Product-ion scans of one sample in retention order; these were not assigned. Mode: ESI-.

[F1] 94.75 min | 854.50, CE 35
moz: [476.82, 478.22, 480.16, 487.25, 524.11, 554.18, 555.30, 561.39, 628.23, 738.29, 740.36, 743.70, 758.09, 758.84, 797.51, 800.16, 808.42, 818.42, 819.61, 835.99, 839.02, 844.75]
RelativeIntensity: [7, 3, 3, 4, 28, 10, 6, 3, 4, 4, 8, 3, 11, 4, 3, 2, 100, 16, 4, 15, 3, 11]

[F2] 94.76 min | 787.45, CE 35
moz: [441.15, 454.22, 455.16, 456.22, 457.35, 732.56, 740.62, 741.32, 748.60, 749.37, 750.64, 751.72, 768.46, 769.46]
RelativeIntensity: [2, 11, 7, 100, 38, 2, 9, 6, 3, 10, 14, 3, 2, 5]

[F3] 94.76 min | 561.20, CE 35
moz: [260.76, 284.84, 305.96, 322.01, 339.64, 417.68, 446.20, 472.23, 488.02, 489.14, 498.72, 509.04, 514.55, 515.37, 516.43, 517.83, 524.57, 525.42, 533.71, 542.59, 543.57, 544.22]
RelativeIntensity: [8, 6, 9, 5, 4, 5, 4, 8, 6, 5, 7, 4, 51, 100, 5, 7, 5, 21, 7, 28, 16, 5]

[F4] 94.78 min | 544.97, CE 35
moz: [448.38, 481.12, 499.29, 500.30, 526.40, 527.21]
RelativeIntensity: [3, 100, 4, 3, 2, 5]

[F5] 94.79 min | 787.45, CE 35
moz: [441.39, 442.43, 454.24, 455.24, 456.22, 457.25, 700.48, 725.80, 740.91, 741.65, 742.55, 748.48, 749.56, 750.37, 768.39, 769.27, 778.19]
RelativeIntensity: [4, 2, 9, 12, 100, 43, 2, 3, 6, 5, 3, 12, 9, 6, 5, 6, 2]

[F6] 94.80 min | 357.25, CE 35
moz: [200.96, 215.02, 243.12, 255.27, 257.31, 259.31, 263.31, 269.37, 271.26, 273.16, 285.01, 299.28, 301.23, 310.94, 313.11, 315.28, 323.28, 339.26, 341.38]
RelativeIntensity: [2, 4, 4, 2, 4, 4, 6, 2, 6, 2, 4, 6, 2, 2, 11, 5, 4, 100, 18]

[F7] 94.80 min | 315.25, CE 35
moz: [221.15, 253.34, 269.35, 271.21, 279.26, 297.24, 298.07]
RelativeIntensity: [2, 12, 3, 5, 4, 100, 2]

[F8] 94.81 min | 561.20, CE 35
moz: [219.00, 260.67, 262.11, 269.09, 407.91, 414.31, 431.08, 481.28, 499.52, 506.50, 507.21, 514.23, 515.37, 516.21, 517.30, 524.51, 525.20, 529.35, 542.57, 543.26, 552.11, 553.24]
RelativeIntensity: [5, 5, 4, 4, 9, 4, 4, 5, 6, 7, 6, 35, 100, 10, 11, 8, 10, 5, 23, 8, 8, 10]

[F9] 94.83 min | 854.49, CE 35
moz: [477.85, 479.11, 495.39, 524.24, 525.22, 554.40, 555.35, 683.48, 698.56, 703.34, 758.44, 759.59, 808.55, 809.47, 811.27, 818.34, 819.09, 819.81, 831.72, 835.14, 837.32, 845.90]
RelativeIntensity: [5, 8, 4, 25, 10, 9, 8, 4, 6, 6, 6, 18, 84, 100, 8, 5, 9, 8, 6, 5, 15, 6]

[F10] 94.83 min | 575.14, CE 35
moz: [243.93, 457.37, 474.23, 478.30, 479.20, 500.65, 501.30, 519.12, 520.69, 526.23, 528.19, 529.18, 531.06, 556.37, 557.29]
RelativeIntensity: [13, 2, 3, 8, 4, 3, 13, 11, 5, 3, 8, 2, 100, 18, 10]

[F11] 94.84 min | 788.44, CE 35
moz: [442.33, 454.32, 455.58, 456.28, 457.26, 458.28, 667.47, 701.78, 740.45, 741.82, 742.61, 743.81, 744.61, 749.38, 750.54, 751.41, 752.52, 767.63, 770.15, 770.98, 773.75, 779.01]
RelativeIntensity: [5, 6, 20, 95, 100, 89, 5, 7, 5, 12, 64, 5, 6, 15, 39, 32, 20, 5, 17, 11, 11, 12]

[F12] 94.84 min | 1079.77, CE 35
moz: [429.95, 712.98, 747.47, 748.59, 749.63, 750.65, 794.50, 1022.45, 1023.93, 1057.91, 1061.16, 1062.54]
RelativeIntensity: [3, 3, 5, 42, 88, 100, 4, 2, 3, 3, 2, 11]

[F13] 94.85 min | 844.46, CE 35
moz: [496.14, 499.48, 514.31, 748.59, 770.53, 783.10, 791.38, 797.90, 798.59, 817.30, 821.38, 826.17, 831.30, 836.00]
RelativeIntensity: [14, 5, 100, 27, 2, 5, 6, 2, 4, 3, 7, 10, 7, 2]

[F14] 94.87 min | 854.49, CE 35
moz: [478.31, 479.33, 506.31, 524.22, 525.25, 554.27, 555.51, 556.46, 685.61, 740.39, 758.54, 759.43, 808.46, 809.39, 810.18, 811.11, 814.68, 819.67, 822.98, 826.83, 831.83, 837.22]
RelativeIntensity: [5, 7, 6, 34, 11, 5, 4, 5, 3, 5, 7, 10, 71, 100, 10, 8, 4, 11, 8, 4, 9, 24]

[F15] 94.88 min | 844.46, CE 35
moz: [369.56, 472.27, 496.07, 500.28, 513.73, 514.37, 566.39, 571.29, 630.26, 728.47, 748.50, 773.84, 778.76, 788.72, 798.14, 800.49, 808.46, 813.69, 823.35, 826.10, 828.49, 838.09]
RelativeIntensity: [2, 3, 14, 4, 18, 100, 3, 3, 2, 2, 51, 3, 3, 2, 4, 6, 4, 2, 6, 17, 4, 3]

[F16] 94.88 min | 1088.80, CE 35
moz: [462.46, 567.98, 627.34, 702.02, 713.26, 756.31, 758.57, 759.32, 781.14, 788.89, 790.55, 834.39, 836.51, 968.11, 981.40, 1032.85, 1039.50, 1042.92, 1043.86, 1047.01, 1071.09, 1083.90]
RelativeIntensity: [13, 26, 16, 13, 11, 24, 49, 9, 10, 15, 7, 13, 12, 12, 23, 6, 10, 92, 100, 8, 9, 30]

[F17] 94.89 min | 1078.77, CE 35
moz: [504.93, 631.31, 663.60, 679.48, 736.70, 748.63, 750.44, 942.59, 1016.23, 1042.43, 1044.17]
RelativeIntensity: [7, 2, 2, 2, 3, 50, 100, 4, 7, 9, 5]

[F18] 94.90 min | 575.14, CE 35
moz: [165.08, 243.90, 319.88, 392.39, 402.10, 478.31, 479.41, 492.22, 499.83, 501.41, 514.10, 519.50, 520.59, 521.54, 528.25, 529.10, 530.20, 531.22, 539.15, 556.35, 557.32, 558.20]
RelativeIntensity: [5, 18, 12, 6, 5, 25, 12, 5, 7, 10, 6, 28, 30, 11, 29, 11, 6, 96, 28, 100, 47, 10]

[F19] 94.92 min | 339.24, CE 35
moz: [183.00, 183.94, 271.27, 284.93, 295.16, 321.27, 322.47, 323.35]
RelativeIntensity: [20, 2, 15, 3, 8, 100, 2, 11]

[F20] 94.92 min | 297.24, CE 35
moz: [183.10, 183.94, 196.74, 199.05, 213.13, 225.39, 227.25, 235.40, 237.30, 251.25, 253.37, 255.15, 259.80, 261.86, 264.82, 268.42, 269.16, 279.24, 280.01, 281.15, 297.15]
RelativeIntensity: [17, 5, 5, 3, 5, 9, 2, 3, 3, 4, 100, 2, 3, 30, 2, 3, 3, 72, 9, 8, 5]

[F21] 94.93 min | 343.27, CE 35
moz: [297.08, 299.18, 311.34, 325.29, 327.47]
RelativeIntensity: [2, 4, 8, 100, 4]

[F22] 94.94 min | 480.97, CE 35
moz: [158.85, 169.01, 218.88, 281.10, 281.98, 283.44, 331.10, 331.97, 402.33, 407.42, 413.74, 423.10, 435.36, 436.82, 438.27, 444.22, 445.29, 446.33, 463.36, 465.15, 479.40, 480.99]
RelativeIntensity: [16, 49, 24, 100, 14, 16, 31, 31, 15, 27, 21, 15, 37, 53, 32, 42, 15, 44, 84, 71, 25, 43]

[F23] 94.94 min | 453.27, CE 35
moz: [200.94, 368.11, 407.32, 409.19, 433.26, 435.19, 436.13]
RelativeIntensity: [20, 3, 100, 3, 2, 18, 5]

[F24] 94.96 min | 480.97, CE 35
moz: [168.97, 219.08, 227.13, 228.92, 230.87, 233.12, 268.08, 281.07, 281.97, 331.11, 384.17, 421.63, 434.43, 435.28, 436.26, 437.61, 445.40, 461.50, 462.79, 463.51, 477.29]
RelativeIntensity: [26, 26, 3, 2, 4, 2, 2, 100, 4, 80, 4, 2, 13, 4, 6, 5, 5, 3, 14, 10, 2]

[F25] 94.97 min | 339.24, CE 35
moz: [183.01, 244.00, 263.28, 271.28, 277.24, 293.23, 295.07, 311.24, 321.26, 322.03, 323.42, 339.50]
RelativeIntensity: [13, 3, 2, 10, 2, 3, 5, 3, 100, 7, 18, 3]

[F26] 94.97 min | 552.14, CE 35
moz: [203.92, 219.93, 221.10, 221.96, 405.11, 437.16, 454.38, 455.33, 456.33, 461.99, 479.51, 505.63, 506.27, 507.31, 514.34, 515.68, 516.41, 534.04, 534.79, 536.33, 542.59, 543.64]
RelativeIntensity: [21, 28, 12, 87, 10, 12, 31, 27, 100, 7, 7, 13, 24, 16, 20, 8, 37, 24, 9, 8, 9, 8]

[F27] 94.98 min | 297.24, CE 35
moz: [183.03, 197.27, 225.11, 235.26, 237.12, 253.30, 261.82, 268.19, 279.24, 279.94, 281.04]
RelativeIntensity: [15, 7, 7, 2, 3, 100, 20, 2, 58, 3, 12]

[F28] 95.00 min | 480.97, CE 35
moz: [168.93, 196.80, 219.00, 231.02, 241.10, 281.05, 284.17, 331.09, 413.17, 419.53, 435.29, 436.46, 437.41, 438.30, 443.56, 444.20, 445.55, 449.48, 462.47, 463.41, 476.97, 479.26]
RelativeIntensity: [47, 3, 16, 7, 3, 100, 3, 65, 5, 4, 4, 5, 8, 5, 3, 3, 4, 3, 11, 26, 4, 9]

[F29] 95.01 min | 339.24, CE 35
moz: [154.91, 182.96, 183.83, 223.19, 245.37, 253.28, 271.37, 277.24, 283.33, 293.12, 295.00, 311.43, 319.18, 321.26, 322.00, 323.17]
RelativeIntensity: [2, 10, 3, 3, 4, 3, 14, 2, 4, 2, 7, 8, 3, 100, 8, 19]

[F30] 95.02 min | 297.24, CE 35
moz: [183.08, 183.93, 197.16, 213.36, 225.29, 226.30, 237.39, 251.33, 253.21, 255.34, 259.51, 261.94, 265.08, 279.19, 279.95, 281.19, 282.02]
RelativeIntensity: [21, 4, 3, 2, 12, 2, 2, 2, 100, 2, 3, 30, 3, 60, 3, 14, 3]

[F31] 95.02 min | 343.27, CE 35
moz: [299.22, 311.21, 315.93, 325.30, 327.41]
RelativeIntensity: [3, 8, 4, 100, 5]

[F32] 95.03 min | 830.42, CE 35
moz: [256.26, 270.72, 297.44, 432.36, 436.28, 454.22, 457.50, 495.37, 532.94, 548.11, 574.36, 697.12, 784.16, 791.47, 792.48, 793.68, 794.46, 807.89, 809.09, 811.78, 812.56, 815.29]
RelativeIntensity: [23, 11, 16, 16, 17, 58, 22, 38, 14, 9, 13, 24, 63, 57, 23, 71, 100, 16, 25, 33, 16, 15]

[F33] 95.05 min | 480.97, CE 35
moz: [168.95, 219.04, 230.90, 267.12, 281.11, 282.14, 296.53, 331.13, 353.09, 363.18, 409.51, 413.17, 422.48, 423.40, 434.41, 436.08, 437.45, 444.90, 449.20, 462.50, 463.37, 464.39]
RelativeIntensity: [59, 23, 7, 3, 100, 7, 3, 85, 5, 3, 4, 5, 4, 6, 4, 5, 5, 7, 10, 13, 27, 10]

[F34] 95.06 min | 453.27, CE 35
moz: [200.87, 369.60, 407.40, 409.33, 435.07, 436.00, 439.29]
RelativeIntensity: [4, 3, 100, 3, 16, 6, 3]

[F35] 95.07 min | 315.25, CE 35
moz: [243.17, 251.70, 253.25, 257.07, 269.17, 271.48, 279.28, 297.25, 298.06, 298.92, 299.96]
RelativeIntensity: [2, 2, 33, 3, 3, 7, 6, 100, 6, 3, 2]

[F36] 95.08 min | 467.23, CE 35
moz: [369.40, 421.22, 423.22, 449.36, 450.43, 451.33, 452.36]
RelativeIntensity: [2, 3, 5, 100, 23, 4, 3]

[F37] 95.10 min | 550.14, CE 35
moz: [166.94, 190.96, 201.90, 219.86, 295.06, 322.98, 391.48, 454.15, 462.72, 485.27, 491.30, 494.34, 504.26, 505.47, 506.38, 512.52, 514.25, 531.63, 532.92, 535.28, 540.77, 548.33]
RelativeIntensity: [3, 3, 21, 80, 9, 4, 2, 100, 3, 3, 4, 3, 4, 8, 6, 2, 41, 12, 9, 3, 2, 3]

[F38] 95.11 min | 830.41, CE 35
moz: [439.40, 454.37, 495.27, 498.32, 499.33, 500.20, 574.36, 584.87, 585.75, 605.20, 694.90, 738.75, 783.67, 784.59, 785.85, 791.42, 792.83, 794.15, 798.75, 811.66, 812.59, 821.45]
RelativeIntensity: [26, 33, 21, 35, 28, 100, 37, 13, 15, 33, 33, 18, 37, 15, 13, 30, 30, 80, 33, 74, 41, 78]

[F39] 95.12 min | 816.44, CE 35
moz: [427.78, 440.36, 441.26, 450.50, 457.35, 471.12, 472.31, 484.11, 587.90, 590.25, 720.35, 726.48, 751.29, 752.33, 769.57, 770.59, 771.48, 780.06, 788.50, 798.38, 799.08, 806.63]
RelativeIntensity: [14, 20, 13, 14, 17, 22, 25, 85, 30, 17, 28, 26, 25, 13, 33, 93, 19, 46, 13, 100, 24, 26]

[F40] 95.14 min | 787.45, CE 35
moz: [454.21, 456.09, 457.21, 741.42, 748.59, 749.62, 750.52, 751.28, 768.82]
RelativeIntensity: [7, 100, 28, 5, 4, 4, 5, 4, 5]

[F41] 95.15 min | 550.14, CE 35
moz: [201.88, 219.83, 228.25, 264.68, 430.18, 435.22, 449.24, 454.32, 476.76, 477.82, 495.57, 502.57, 503.29, 504.05, 504.84, 506.10, 511.99, 514.23, 531.79, 532.83, 535.37, 540.67]
RelativeIntensity: [10, 86, 3, 3, 3, 7, 3, 100, 4, 3, 5, 3, 4, 14, 4, 22, 4, 28, 13, 12, 3, 3]

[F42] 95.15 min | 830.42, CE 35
moz: [240.95, 278.13, 355.03, 454.16, 495.02, 499.58, 500.23, 574.27, 709.22, 733.32, 749.94, 757.15, 784.04, 784.77, 786.10, 791.47, 792.73, 793.91, 794.53, 800.29, 811.35, 812.46]
RelativeIntensity: [10, 13, 24, 29, 53, 28, 17, 23, 13, 19, 23, 23, 52, 17, 19, 38, 26, 55, 100, 41, 33, 41]

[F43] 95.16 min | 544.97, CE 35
moz: [481.15, 525.95, 526.57, 528.80]
RelativeIntensity: [100, 30, 15, 57]

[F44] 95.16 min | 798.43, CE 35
moz: [263.24, 432.29, 448.16, 452.51, 454.23, 466.88, 468.19, 499.23, 560.96, 681.63, 684.41, 710.43, 737.45, 751.52, 752.62, 762.38, 763.06, 770.53, 776.68, 779.67, 780.51, 798.56]
RelativeIntensity: [6, 7, 8, 6, 100, 6, 84, 15, 8, 12, 6, 6, 4, 70, 54, 86, 7, 5, 11, 14, 19, 7]

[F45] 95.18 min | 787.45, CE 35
moz: [454.44, 455.26, 456.22, 457.28, 718.75, 749.67, 750.68, 751.58, 769.24, 770.32, 784.39]
RelativeIntensity: [13, 11, 100, 39, 4, 9, 2, 18, 10, 2, 2]

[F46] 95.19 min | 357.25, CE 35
moz: [185.17, 201.16, 215.19, 229.13, 243.20, 255.29, 257.11, 269.24, 271.20, 273.28, 285.21, 297.46, 299.23, 310.62, 315.25, 321.38, 323.41, 339.26, 339.97, 341.30]
RelativeIntensity: [2, 4, 4, 2, 4, 3, 2, 4, 4, 2, 4, 2, 5, 2, 5, 3, 7, 100, 3, 21]

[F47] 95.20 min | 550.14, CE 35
moz: [201.92, 219.82, 266.97, 280.97, 374.10, 410.16, 424.45, 432.24, 454.23, 455.25, 462.58, 477.02, 477.63, 487.95, 503.89, 505.16, 506.34, 507.41, 514.15, 517.84, 531.54, 532.71]
RelativeIntensity: [22, 100, 7, 5, 5, 4, 5, 5, 92, 8, 5, 7, 4, 4, 12, 33, 10, 5, 47, 7, 16, 31]

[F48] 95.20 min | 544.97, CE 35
moz: [448.17, 481.06, 501.36, 508.09, 527.35]
RelativeIntensity: [3, 100, 3, 3, 5]

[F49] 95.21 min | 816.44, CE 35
moz: [457.09, 484.09, 485.39, 499.33, 530.97, 542.17, 556.13, 605.01, 607.83, 618.30, 655.89, 711.56, 749.22, 752.20, 759.62, 770.32, 778.95, 780.02, 785.17, 788.40, 797.08, 798.20]
RelativeIntensity: [23, 18, 10, 26, 9, 17, 19, 27, 17, 20, 34, 12, 23, 22, 42, 8, 12, 28, 28, 32, 10, 100]

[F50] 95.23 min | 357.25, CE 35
moz: [187.13, 200.94, 229.28, 257.21, 259.06, 271.13, 285.26, 299.31, 313.27, 315.43, 323.31, 339.27, 341.30]
RelativeIntensity: [2, 3, 3, 4, 2, 4, 5, 5, 4, 3, 5, 100, 13]

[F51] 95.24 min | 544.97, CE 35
moz: [481.15, 509.28, 526.75]
RelativeIntensity: [100, 3, 3]

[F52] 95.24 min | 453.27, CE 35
moz: [200.96, 407.45, 409.56, 417.52, 435.08, 435.88]
RelativeIntensity: [5, 100, 2, 2, 11, 2]

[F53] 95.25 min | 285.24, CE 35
moz: [211.26, 223.36, 225.08, 239.32, 241.06, 244.94, 248.76, 249.38, 265.03, 267.10, 268.15, 269.17, 285.39]
RelativeIntensity: [4, 4, 3, 4, 14, 2, 2, 2, 2, 100, 11, 7, 2]

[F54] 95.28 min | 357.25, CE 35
moz: [173.12, 201.14, 215.21, 243.16, 255.36, 259.32, 269.29, 271.24, 285.21, 297.41, 299.39, 311.18, 313.19, 315.34, 323.22, 339.33, 341.41]
RelativeIntensity: [3, 2, 6, 2, 3, 2, 2, 3, 2, 6, 7, 2, 3, 5, 4, 100, 17]

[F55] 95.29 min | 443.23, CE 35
moz: [211.04, 243.17, 260.03, 269.04, 291.46, 293.16, 335.34, 337.18, 342.01, 353.37, 355.27, 371.19, 387.44, 388.57, 389.37, 396.46, 399.30, 407.37, 415.23, 424.31, 425.39, 426.22]
RelativeIntensity: [13, 10, 7, 11, 8, 17, 10, 7, 12, 26, 11, 7, 100, 24, 20, 23, 23, 22, 16, 19, 26, 9]

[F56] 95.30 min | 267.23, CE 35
moz: [209.08, 223.24, 225.19, 239.35, 249.20]
RelativeIntensity: [3, 13, 2, 8, 100]

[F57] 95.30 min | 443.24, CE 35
moz: [170.67, 179.19, 197.06, 211.91, 241.07, 277.51, 293.18, 297.25, 321.61, 335.38, 353.28, 355.40, 387.45, 388.41, 389.26, 390.46, 397.11, 399.23, 400.47, 405.47, 407.41, 425.08]
RelativeIntensity: [6, 5, 6, 6, 7, 8, 6, 8, 11, 10, 47, 9, 100, 21, 31, 7, 16, 27, 6, 7, 44, 81]

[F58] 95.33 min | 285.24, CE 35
moz: [223.28, 225.24, 239.37, 241.24, 265.27, 267.11, 268.12, 269.09]
RelativeIntensity: [3, 3, 9, 12, 4, 100, 18, 8]

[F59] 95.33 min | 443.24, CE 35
moz: [183.27, 259.38, 292.98, 335.61, 339.26, 353.27, 365.44, 371.39, 375.01, 385.23, 387.43, 388.44, 389.38, 397.56, 399.25, 407.29, 409.03, 415.52, 424.30, 425.18, 425.92, 427.67]
RelativeIntensity: [7, 7, 11, 8, 12, 60, 7, 10, 8, 9, 100, 9, 18, 12, 10, 15, 7, 13, 11, 72, 14, 7]

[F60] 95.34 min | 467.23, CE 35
moz: [449.32, 450.32, 451.34]
RelativeIntensity: [100, 28, 4]

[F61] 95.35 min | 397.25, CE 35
moz: [145.14, 151.04, 171.80, 263.21, 282.84, 285.32, 325.43, 333.26, 335.33, 339.25, 343.23, 351.50, 352.92, 353.58, 354.55, 355.19, 361.85, 364.99, 369.27, 379.06, 379.98, 381.39]
RelativeIntensity: [5, 4, 6, 6, 4, 4, 15, 26, 9, 11, 54, 6, 8, 16, 9, 9, 9, 4, 10, 100, 11, 17]

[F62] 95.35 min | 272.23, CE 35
moz: [97.67, 101.36, 116.90, 142.04, 192.40, 198.22, 199.17, 209.13, 212.52, 214.95, 217.97, 226.19, 227.96, 229.06, 230.00, 234.85, 236.18, 241.05, 244.45, 254.15, 255.08, 256.16]
RelativeIntensity: [13, 11, 16, 19, 19, 19, 39, 30, 24, 18, 14, 48, 37, 42, 35, 11, 27, 17, 11, 100, 25, 16]

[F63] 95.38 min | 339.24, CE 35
moz: [183.08, 184.02, 197.08, 271.37, 285.16, 295.11, 311.29, 321.28, 322.02, 323.29, 327.20]
RelativeIntensity: [9, 3, 3, 24, 3, 7, 5, 100, 4, 15, 3]

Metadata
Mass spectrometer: LTQ-FT (Thermo Fisher Scientific)
This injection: a blank or control run
Dataset: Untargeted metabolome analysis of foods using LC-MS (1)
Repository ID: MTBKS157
